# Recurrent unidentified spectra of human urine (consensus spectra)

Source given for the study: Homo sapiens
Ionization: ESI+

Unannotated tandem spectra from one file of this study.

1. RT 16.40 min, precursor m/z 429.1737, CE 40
[
<253.1413, 100>
<236.0706, 9>
<265.1231, 7>
<208.0761, 7>
<283.1332, 5>
<177.1277, 5>
<235.1695, 4>
<199.9592, 4>
]

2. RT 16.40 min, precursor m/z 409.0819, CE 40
[
<251.0596, 100>
<233.0489, 19>
<269.0703, 18>
]

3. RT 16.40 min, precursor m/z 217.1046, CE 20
[
<217.1048, 100>
]

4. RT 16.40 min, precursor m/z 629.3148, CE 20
[
<629.3144, 100>
]

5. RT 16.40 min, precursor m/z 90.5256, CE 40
[
<56.9652, 100>
<77.0128, 21>
<79.0179, 7>
<68.0076, 5>
]

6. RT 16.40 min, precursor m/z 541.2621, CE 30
[
<541.2620, 100>
<365.1696, 23>
<221.0025, 4>
<366.1735, 2>
<365.1957, 1>
]

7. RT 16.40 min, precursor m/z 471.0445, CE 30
[
<295.0117, 100>
<251.0216, 45>
<313.0218, 32>
<295.1523, 19>
<207.0319, 15>
<269.0320, 13>
<295.1886, 11>
<221.0114, 10>
<277.0375, 10>
<331.0335, 10>
<277.0009, 9>
<293.0321, 9>
<295.1212, 8>
<313.1328, 7>
]

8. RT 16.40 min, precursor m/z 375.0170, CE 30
[
<253.0382, 100>
<271.0488, 36>
<235.0276, 18>
<332.9948, 10>
<254.0415, 8>
]

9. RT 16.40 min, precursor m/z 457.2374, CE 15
[
<457.2372, 100>
<277.1438, 2>
]

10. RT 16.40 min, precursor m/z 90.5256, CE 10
[
<56.9651, 100>
<77.0128, 19>
<79.0178, 8>
]

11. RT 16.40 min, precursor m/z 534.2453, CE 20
[
<534.2450, 100>
<156.0767, 3>
<180.0279, 1>
<358.0968, 1>
<437.1117, 1>
]

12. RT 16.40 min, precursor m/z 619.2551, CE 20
[
<619.2547, 100>
<103.0386, 9>
<235.1169, 1>
<133.0851, 1>
<191.0909, 1>
<147.0643, 1>
]

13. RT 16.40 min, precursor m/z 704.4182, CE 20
[
<114.0665, 100>
]

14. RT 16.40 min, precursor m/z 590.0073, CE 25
[
<159.1113, 100>
<187.1063, 46>
<86.0948, 45>
<543.3247, 9>
<486.3034, 8>
<160.1147, 7>
<72.0791, 7>
<133.0842, 5>
<300.1907, 4>
]

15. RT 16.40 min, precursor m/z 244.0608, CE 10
[
<202.0388, 100>
<202.9988, 96>
<184.0282, 86>
<221.0094, 72>
<226.1801, 52>
<244.0602, 43>
<203.0339, 14>
<159.0087, 9>
<144.9920, 6>
<208.0140, 5>
]

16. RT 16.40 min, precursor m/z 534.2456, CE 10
[
<534.2453, 100>
<437.1119, 1>
]

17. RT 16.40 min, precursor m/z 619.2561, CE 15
[
<619.2552, 100>
<103.0388, 1>
<191.0914, 1>
]

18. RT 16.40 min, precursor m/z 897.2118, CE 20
[
<469.0919, 100>
<487.1026, 82>
<545.1499, 24>
<409.0713, 12>
<311.0705, 12>
<237.1021, 8>
<365.0809, 7>
<433.0709, 7>
<353.0808, 7>
<381.0760, 6>
<721.1807, 5>
<194.0962, 5>
]

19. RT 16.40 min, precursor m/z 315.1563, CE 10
[
<315.1565, 100>
<307.1741, 1>
<297.1127, 1>
]

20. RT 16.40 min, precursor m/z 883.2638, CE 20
[
<453.1270, 100>
<277.0948, 49>
<237.1024, 15>
<471.1257, 5>
<194.0963, 5>
]

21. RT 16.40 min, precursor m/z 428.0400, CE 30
[
<163.0745, 100>
<294.0179, 63>
<266.0230, 50>
<278.0230, 41>
<222.0330, 38>
<250.0280, 36>
<208.0174, 28>
<135.0795, 28>
<180.0224, 27>
<251.1248, 24>
<251.0358, 23>
<157.9652, 23>
<295.0252, 22>
<312.0286, 22>
]

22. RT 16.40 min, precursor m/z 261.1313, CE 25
[
<261.1313, 100>
<165.0915, 1>
]

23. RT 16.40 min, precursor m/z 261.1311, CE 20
[
<261.1311, 100>
]

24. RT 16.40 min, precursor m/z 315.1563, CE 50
[
<233.0696, 100>
<163.0276, 73>
<207.0538, 69>
<189.0433, 57>
<161.0645, 39>
<277.0959, 39>
<251.0802, 29>
<139.0513, 24>
<174.0723, 22>
<119.0013, 21>
<183.0776, 19>
<145.0170, 19>
<196.0855, 18>
<56.9645, 15>
]

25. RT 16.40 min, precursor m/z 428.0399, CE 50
[
<135.0797, 100>
<163.0747, 93>
<107.0848, 76>
<180.0226, 58>
<107.0485, 43>
<208.0177, 39>
<144.9576, 38>
<131.9498, 32>
<95.0848, 29>
<179.0149, 28>
<157.9655, 26>
<79.0535, 23>
<151.9912, 21>
<209.0257, 21>
]

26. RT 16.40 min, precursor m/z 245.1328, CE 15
[
<245.1322, 100>
<173.0135, 12>
<222.8995, 5>
<227.1217, 4>
<176.0013, 4>
<185.0315, 4>
<203.0421, 4>
<227.1433, 3>
<185.1322, 3>
<117.0851, 2>
<240.9096, 2>
<170.0602, 2>
<227.1076, 2>
<178.2282, 1>
]

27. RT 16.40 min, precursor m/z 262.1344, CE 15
[
<262.1340, 100>
<239.0952, 2>
<238.8717, 2>
<256.8825, 1>
<239.0587, 1>
<238.9456, 1>
]

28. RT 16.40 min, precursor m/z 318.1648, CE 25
[
<318.1649, 100>
<111.0415, 2>
<188.0702, 2>
<255.0540, 2>
<261.1309, 2>
<148.0036, 2>
<236.0227, 1>
<230.9729, 1>
<89.0591, 1>
<120.0467, 1>
]

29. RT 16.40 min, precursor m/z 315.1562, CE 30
[
<315.1564, 100>
<293.1432, 29>
<271.1301, 6>
<240.1117, 5>
<218.0985, 4>
<233.0695, 4>
<277.0958, 4>
<196.0853, 4>
<262.1248, 3>
<89.0594, 3>
<205.0906, 2>
<183.0774, 2>
<249.1170, 2>
<227.1038, 2>
]

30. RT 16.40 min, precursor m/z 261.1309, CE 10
[
<261.1311, 100>
<237.9083, 4>
<186.0550, 2>
<238.0154, 2>
<239.0589, 2>
<220.9774, 1>
<219.8977, 1>
<220.0052, 1>
<257.0700, 1>
<256.0253, 1>
<243.1379, 1>
<219.0627, 1>
<228.0658, 1>
<237.0437, 1>
]

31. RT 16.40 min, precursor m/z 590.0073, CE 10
[
<590.0070, 100>
<187.1057, 6>
<543.3240, 4>
<159.1106, 3>
<486.3032, 3>
<527.9721, 3>
<499.7845, 3>
<584.3330, 3>
<385.7287, 2>
<500.2860, 2>
<556.8064, 2>
<528.3086, 2>
<585.0001, 1>
<443.2411, 1>
]

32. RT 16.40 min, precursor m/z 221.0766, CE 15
[
<221.0767, 100>
<105.0331, 59>
<180.0640, 8>
<193.0675, 7>
<86.0599, 5>
<177.9658, 3>
]

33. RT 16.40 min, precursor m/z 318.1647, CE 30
[
<318.1650, 100>
<261.1304, 36>
<111.0413, 17>
<188.0700, 16>
<148.0032, 16>
<236.0225, 13>
<230.9727, 10>
<255.0535, 10>
<295.1392, 7>
<192.0993, 7>
<193.0645, 4>
<159.0908, 3>
<120.0464, 3>
<155.0702, 3>
]

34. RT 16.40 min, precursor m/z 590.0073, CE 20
[
<159.1123, 100>
<187.1072, 60>
<86.0959, 38>
<300.1917, 8>
<543.3245, 8>
<486.3037, 7>
<160.1156, 6>
<72.0802, 5>
<188.1105, 4>
<527.9740, 4>
]

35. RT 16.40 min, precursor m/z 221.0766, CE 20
[
<221.0767, 100>
<105.0331, 59>
<193.0675, 8>
<180.0640, 6>
<177.9657, 5>
<86.0600, 4>
]

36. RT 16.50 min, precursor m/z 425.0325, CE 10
[
<402.0162, 100>
<308.0434, 16>
<379.0001, 16>
<420.0271, 13>
<384.0054, 11>
<403.0191, 8>
<360.9897, 8>
<285.0272, 6>
]

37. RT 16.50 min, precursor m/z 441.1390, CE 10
[
<265.1067, 100>
<151.0751, 57>
<441.1390, 42>
<137.0595, 30>
<313.0915, 25>
<266.1102, 9>
<264.1594, 9>
<315.1803, 4>
<265.1418, 4>
]

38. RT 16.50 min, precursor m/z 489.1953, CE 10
[
<489.1950, 100>
<313.1633, 11>
<414.3169, 4>
<446.4225, 4>
<434.1202, 4>
<75.9263, 4>
<137.8733, 4>
<248.2589, 4>
]

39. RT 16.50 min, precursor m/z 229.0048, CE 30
[
<158.9880, 100>
<130.0499, 11>
<201.0097, 9>
<182.9988, 9>
<168.9722, 8>
<186.9830, 7>
<84.0443, 5>
<200.9183, 5>
<55.0542, 5>
<115.9821, 5>
<140.9773, 5>
<114.0550, 4>
]

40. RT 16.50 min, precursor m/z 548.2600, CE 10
[
<548.2601, 100>
<109.1019, 2>
<81.8861, 2>
<138.9291, 2>
<469.7392, 2>
<436.0174, 2>
<218.2447, 2>
<484.1304, 2>
<129.8378, 2>
<546.1578, 1>
<144.9737, 1>
]

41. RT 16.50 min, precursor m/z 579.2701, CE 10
[
<579.2697, 100>
<77.9920, 1>
<302.0575, 1>
<548.3734, 1>
<136.0956, 1>
<556.0410, 1>
<438.7237, 1>
<321.7275, 1>
<256.0416, 1>
<263.7451, 1>
<152.9191, 1>
<483.9355, 1>
<512.9436, 1>
<137.9761, 1>
]

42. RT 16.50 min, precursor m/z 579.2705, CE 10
[
<579.2694, 100>
<444.1906, 3>
<535.2795, 2>
<526.8189, 2>
<120.9382, 2>
<476.5386, 1>
<451.8832, 1>
<170.9397, 1>
<233.9510, 1>
<341.7254, 1>
<185.0060, 1>
<57.0856, 1>
<51.0078, 1>
]

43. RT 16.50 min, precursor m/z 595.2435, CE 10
[
<595.2424, 100>
<551.2511, 6>
<178.2266, 5>
<577.2311, 4>
<445.1400, 3>
<511.3927, 2>
<440.4984, 2>
<464.9134, 2>
<424.2671, 2>
<226.7926, 2>
<532.3543, 2>
<572.0826, 2>
<335.7503, 2>
<144.1448, 2>
]

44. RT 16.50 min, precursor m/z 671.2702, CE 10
[
<671.2712, 100>
<495.2380, 87>
<503.1551, 46>
<443.1327, 17>
<401.1115, 14>
<485.1476, 10>
<293.1476, 6>
<369.3543, 6>
<211.1606, 6>
<472.7034, 6>
<80.1089, 6>
<603.2663, 5>
<492.9826, 5>
<519.2376, 5>
]

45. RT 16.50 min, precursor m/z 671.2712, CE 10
[
<671.2698, 100>
<495.2380, 86>
<503.1552, 42>
<485.1433, 14>
<443.1333, 13>
<401.1121, 13>
<293.1471, 13>
<178.2279, 9>
<271.1649, 7>
<492.5031, 5>
<442.2655, 5>
<401.3755, 5>
<369.1338, 5>
<366.6534, 4>
]

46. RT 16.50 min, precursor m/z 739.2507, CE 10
[
<739.2491, 100>
<485.0646, 50>
<563.2180, 34>
<487.0618, 8>
<271.1654, 8>
<237.1026, 5>
<303.9389, 4>
<293.1469, 4>
<217.9496, 4>
<712.7889, 4>
<457.7935, 3>
<409.8146, 3>
<71.9039, 3>
<389.7942, 3>
]

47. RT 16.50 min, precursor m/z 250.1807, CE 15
[
<250.1789, 100>
<58.0654, 87>
<227.0595, 48>
<226.9273, 21>
<227.0365, 16>
<227.9258, 12>
<209.0484, 10>
<245.0697, 10>
<233.1283, 8>
<226.9549, 7>
<208.9443, 7>
<226.9687, 7>
<245.1070, 7>
<227.0238, 7>
]

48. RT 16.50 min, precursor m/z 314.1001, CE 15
[
<314.0998, 100>
<308.9000, 7>
<254.1747, 3>
<189.1271, 2>
<290.8887, 2>
<283.0955, 1>
<232.9278, 1>
<309.8998, 1>
<203.0698, 1>
<296.2585, 1>
<86.0600, 1>
<87.9830, 1>
<155.8359, 1>
<299.0624, 1>
]

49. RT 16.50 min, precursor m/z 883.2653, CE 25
[
<277.0948, 100>
<453.1269, 43>
<237.1024, 15>
<194.0965, 6>
]

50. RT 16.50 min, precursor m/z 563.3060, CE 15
[
<293.1475, 100>
]

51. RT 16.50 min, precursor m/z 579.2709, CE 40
[
<283.1331, 100>
<265.1226, 88>
<301.1438, 10>
<266.1067, 9>
<227.0705, 8>
<216.0909, 8>
<198.0804, 8>
<160.0283, 7>
<333.1487, 7>
<350.1754, 7>
<116.0021, 6>
<142.0177, 6>
<224.0960, 6>
<242.1066, 5>
]

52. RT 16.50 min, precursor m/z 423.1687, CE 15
[
<423.1674, 100>
<189.1234, 98>
<217.0416, 29>
<169.1220, 8>
<247.0944, 7>
<187.1079, 7>
<303.0506, 5>
<247.1322, 5>
]

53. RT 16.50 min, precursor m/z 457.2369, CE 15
[
<457.2365, 100>
<429.0481, 6>
<430.0465, 4>
<145.0319, 3>
<448.0565, 2>
<297.1799, 2>
<400.0294, 2>
<236.9795, 2>
<277.1451, 2>
<312.0840, 2>
<171.0554, 2>
<67.0082, 1>
]

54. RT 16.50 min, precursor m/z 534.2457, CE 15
[
<534.2454, 100>
<178.2286, 2>
<114.0661, 2>
<369.3710, 2>
<143.0656, 2>
<474.1896, 2>
<220.9067, 2>
<338.9777, 1>
<337.1491, 1>
<106.0780, 1>
<118.1338, 1>
<252.9415, 1>
<498.6790, 1>
<180.0279, 1>
]

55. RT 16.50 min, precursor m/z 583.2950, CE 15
[
<583.2947, 100>
<322.0752, 18>
<407.1646, 13>
<498.1073, 6>
<294.0797, 3>
<178.2288, 2>
<107.1415, 2>
<228.0792, 2>
<470.1137, 2>
<220.7723, 1>
<567.8281, 1>
<538.1674, 1>
<576.4088, 1>
<155.0567, 1>
]

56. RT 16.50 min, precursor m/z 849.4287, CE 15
[
<579.2701, 100>
<293.1472, 48>
<315.1293, 16>
<294.1509, 9>
<178.2257, 9>
<690.3297, 7>
<575.2808, 7>
<444.8308, 7>
<114.1474, 7>
<62.9441, 7>
<179.9365, 6>
<646.7212, 6>
<634.3656, 6>
<139.9559, 6>
]

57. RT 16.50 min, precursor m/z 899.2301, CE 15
[
<723.1970, 100>
<469.0919, 66>
<487.1023, 57>
<237.1022, 41>
<293.1465, 9>
<189.0872, 9>
<178.2255, 9>
<253.0972, 8>
<194.0966, 8>
<488.1073, 8>
<418.2011, 6>
<322.2261, 6>
<774.1099, 6>
<470.0952, 6>
]

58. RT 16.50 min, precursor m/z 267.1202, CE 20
[
<267.1208, 100>
<225.0799, 79>
<203.0341, 20>
<239.0503, 19>
<243.0904, 16>
<207.0695, 11>
<244.0496, 10>
<226.0194, 9>
<225.1273, 8>
<240.0455, 5>
<185.0236, 5>
<207.1015, 4>
<231.1015, 4>
<244.8860, 4>
]

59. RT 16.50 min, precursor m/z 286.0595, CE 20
[
<263.0432, 100>
<263.0624, 34>
<222.1283, 29>
<245.0324, 25>
<189.0062, 24>
<173.0112, 21>
<281.0537, 20>
<224.1440, 16>
<281.0737, 15>
<245.0703, 13>
<280.9062, 12>
<89.0599, 12>
<174.9904, 11>
<227.0215, 11>
]

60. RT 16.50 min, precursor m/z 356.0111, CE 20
[
<253.0379, 100>
<332.9950, 93>
<271.0487, 57>
<351.0058, 21>
<314.9841, 15>
<235.0273, 12>
<254.0414, 7>
<333.9982, 6>
<295.9973, 5>
<179.0696, 4>
]
